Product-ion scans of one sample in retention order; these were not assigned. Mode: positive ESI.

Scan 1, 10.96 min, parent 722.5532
intense (40-100%) at m/z 722.5530, 184.0730.
faint (0-10%) at m/z 185.0754, 720.5900, 186.0761, 125.0000.

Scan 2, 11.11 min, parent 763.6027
intense (40-100%) at m/z 184.0733.
moderate (10-40%) at m/z 185.0755.
faint (0-10%) at m/z 707.4998, 760.5815, 708.5129, 186.0747, 146.9852, 705.4794, 625.5187, 709.5130.

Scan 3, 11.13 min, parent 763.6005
intense (40-100%) at m/z 184.0735.
moderate (10-40%) at m/z 707.4962, 185.0760.
faint (0-10%) at m/z 708.5074, 709.5017, 625.5194, 760.5842, 761.5740, 705.4926, 723.4899.

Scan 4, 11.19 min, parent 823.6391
intense (40-100%) at m/z 184.0734.
moderate (10-40%) at m/z 763.5591.
faint (0-10%) at m/z 754.5402, 820.6061, 764.5774, 821.6241, 823.6307, 639.5583, 761.5603, 762.5655.

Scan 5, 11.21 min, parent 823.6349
intense (40-100%) at m/z 184.0736.
faint (0-10%) at m/z 754.5500, 764.5643, 821.6165, 765.5757, 763.5683, 184.1099, 820.6025, 146.9819, 695.4674.

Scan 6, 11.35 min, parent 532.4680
intense (40-100%) at m/z 532.4688.
faint (0-10%) at m/z 283.2830.

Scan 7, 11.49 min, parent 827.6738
intense (40-100%) at m/z 184.0732.
moderate (10-40%) at m/z 771.4810.
faint (0-10%) at m/z 825.6336, 647.5075, 824.6464, 186.0771, 768.6160, 164.0326, 824.6072, 86.0969.

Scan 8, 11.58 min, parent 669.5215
intense (40-100%) at m/z 669.5252, 507.4189.
moderate (10-40%) at m/z 339.2293, 508.4218, 340.2355, 311.2937, 283.2638, 667.5533.
faint (0-10%) at m/z 329.1264, 585.4161.

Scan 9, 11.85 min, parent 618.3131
intense (40-100%) at m/z 521.2241, 333.0675.
moderate (10-40%) at m/z 335.0657, 523.2240, 315.0596, 522.2295, 615.5722, 524.2256, 334.0776.
faint (0-10%) at m/z 317.0547.

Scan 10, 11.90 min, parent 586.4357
intense (40-100%) at m/z 474.3138, 530.3704.
moderate (10-40%) at m/z 418.2523, 586.4407, 475.3190, 531.3790, 363.1909, 362.1899.
faint (0-10%) at m/z 583.5829, 489.3438.

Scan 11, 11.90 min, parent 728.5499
intense (40-100%) at m/z 184.0728.
moderate (10-40%) at m/z 339.2911, 337.2726, 146.9797, 669.4547, 544.5035, 668.5163, 542.4847.
faint (0-10%) at m/z 363.2901, 545.4525.

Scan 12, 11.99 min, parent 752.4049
intense (40-100%) at m/z 709.3795, 711.3798, 710.3840.
moderate (10-40%) at m/z 184.0737, 712.3821, 695.4583.
faint (0-10%) at m/z 146.9809, 713.3782, 571.4615, 709.4805.

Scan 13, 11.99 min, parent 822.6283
intense (40-100%) at m/z 184.0720.
moderate (10-40%) at m/z 756.5499, 146.9819, 820.6154, 162.9524, 757.5666, 822.6390, 761.5372.
faint (0-10%) at m/z 762.5590, 755.5207.

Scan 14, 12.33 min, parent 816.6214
intense (40-100%) at m/z 184.0721.
moderate (10-40%) at m/z 814.5767, 755.5009, 756.4983.
faint (0-10%) at m/z 761.5456, 146.9791, 758.5792, 237.1726, 747.5389, 759.5651.

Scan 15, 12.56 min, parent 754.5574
intense (40-100%) at m/z 184.0731.
moderate (10-40%) at m/z 697.4758.
faint (0-10%) at m/z 573.4890, 146.9879, 574.4882, 695.4660, 613.5552, 552.5168, 363.2845, 551.4976.

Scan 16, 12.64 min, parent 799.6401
intense (40-100%) at m/z 184.0737.
moderate (10-40%) at m/z 796.6190.
faint (0-10%) at m/z 738.5449, 737.5378, 799.6325, 185.0769, 164.0089, 797.6232, 591.5754, 516.4184.

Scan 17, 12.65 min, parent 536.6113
intense (40-100%) at m/z 536.6119, 264.2685.
moderate (10-40%) at m/z 282.2781.
faint (0-10%) at m/z 252.2701, 265.2684, 256.2614, 284.3317, 96.1111, 189.0926, 253.2699.

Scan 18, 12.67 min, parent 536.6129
intense (40-100%) at m/z 536.6104.
moderate (10-40%) at m/z 264.2674, 282.2782.
faint (0-10%) at m/z 252.2670, 265.2708, 256.2668, 205.1951, 124.1260, 137.0534, 299.0645.

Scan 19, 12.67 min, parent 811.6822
intense (40-100%) at m/z 184.0725, 264.2700.
moderate (10-40%) at m/z 146.9815, 630.6112, 265.2701, 809.5857.
faint (0-10%) at m/z 748.5175, 808.5790, 792.6783, 626.5196.

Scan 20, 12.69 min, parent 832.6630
intense (40-100%) at m/z 832.6603.
faint (0-10%) at m/z 184.0709, 649.5095, 341.3039, 774.5820, 773.5403, 645.4893, 647.5024, 776.5921, 517.3067.

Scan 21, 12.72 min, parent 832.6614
intense (40-100%) at m/z 832.6622.
moderate (10-40%) at m/z 184.0724.
faint (0-10%) at m/z 164.0127, 645.4715, 647.4988, 651.5809, 772.4949, 652.6008, 86.0937, 146.0009.

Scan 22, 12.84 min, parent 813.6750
intense (40-100%) at m/z 184.0725.
moderate (10-40%) at m/z 810.5977, 264.2638.
faint (0-10%) at m/z 811.5934, 751.5210, 265.2755, 792.6719, 146.9823, 755.5027, 627.5302.

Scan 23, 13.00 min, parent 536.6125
intense (40-100%) at m/z 536.6089.
moderate (10-40%) at m/z 282.2793.
faint (0-10%) at m/z 195.0984, 281.2950, 96.0703, 297.2996, 179.1033, 284.3270, 284.2801, 95.1007.

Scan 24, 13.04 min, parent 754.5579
intense (40-100%) at m/z 184.0732.
moderate (10-40%) at m/z 146.9824, 697.4717.
faint (0-10%) at m/z 573.4826, 551.5043, 695.4777, 363.2932, 571.4662, 698.4838, 337.2748.

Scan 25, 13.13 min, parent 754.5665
intense (40-100%) at m/z 184.0732.
moderate (10-40%) at m/z 146.9820.
faint (0-10%) at m/z 697.4798, 363.2867, 573.4839, 551.5043, 361.2729, 124.9997, 337.2752, 614.5578.

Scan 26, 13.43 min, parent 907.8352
intense (40-100%) at m/z 627.5331, 907.8293, 628.5398, 629.5463.
moderate (10-40%) at m/z 630.5562, 694.1307, 605.5405, 828.2401, 878.9337, 850.6772.

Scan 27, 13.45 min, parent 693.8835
intense (40-100%) at m/z 693.8853.
moderate (10-40%) at m/z 466.2769, 630.3396, 159.0776, 690.8649.
faint (0-10%) at m/z 184.0725, 233.1609, 665.0186, 690.1223, 120.0794.

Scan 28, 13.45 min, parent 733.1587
intense (40-100%) at m/z 733.1581, 184.0716.
moderate (10-40%) at m/z 339.2883, 340.2942, 629.3455.
faint (0-10%) at m/z 589.5419, 728.8800, 551.4993, 591.5789, 590.5486.

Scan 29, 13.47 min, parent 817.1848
intense (40-100%) at m/z 184.0728, 629.5464.
moderate (10-40%) at m/z 813.6918, 814.6808, 628.5413, 630.5493, 627.5286.
faint (0-10%) at m/z 631.5510, 813.2326, 814.6050.

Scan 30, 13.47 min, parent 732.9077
intense (40-100%) at m/z 732.9056, 184.0719, 339.2891.
moderate (10-40%) at m/z 591.5787, 589.5601, 728.6450, 340.2907, 120.0800, 629.3333, 175.1177.

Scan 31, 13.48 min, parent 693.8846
intense (40-100%) at m/z 693.8827.
moderate (10-40%) at m/z 159.0930, 691.8569, 185.1278, 479.2521, 662.5629, 155.1160, 584.2970, 231.0971, 669.3414.

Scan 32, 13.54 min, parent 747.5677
intense (40-100%) at m/z 605.5482, 606.5539, 184.0726.
moderate (10-40%) at m/z 607.5510, 719.5425, 674.3492, 736.3553, 171.1168, 612.6430, 118.0888.

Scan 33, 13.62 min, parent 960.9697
intense (40-100%) at m/z 960.9657, 797.6376, 866.9535, 496.7516, 957.5662, 853.2592, 143.1273, 686.3698, 959.0167, 753.6928.

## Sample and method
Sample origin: Homo sapiens
Mass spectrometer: maXis
Study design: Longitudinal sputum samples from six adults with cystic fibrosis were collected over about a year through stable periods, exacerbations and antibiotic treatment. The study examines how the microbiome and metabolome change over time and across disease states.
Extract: ethyl acetate and methanol
Clinical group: cystic fibrosis
Method: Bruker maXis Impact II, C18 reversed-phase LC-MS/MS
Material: sputum
Dataset: Longitudinal CF Sputum Samples
Tags: Cystic Fibrosis
Accession: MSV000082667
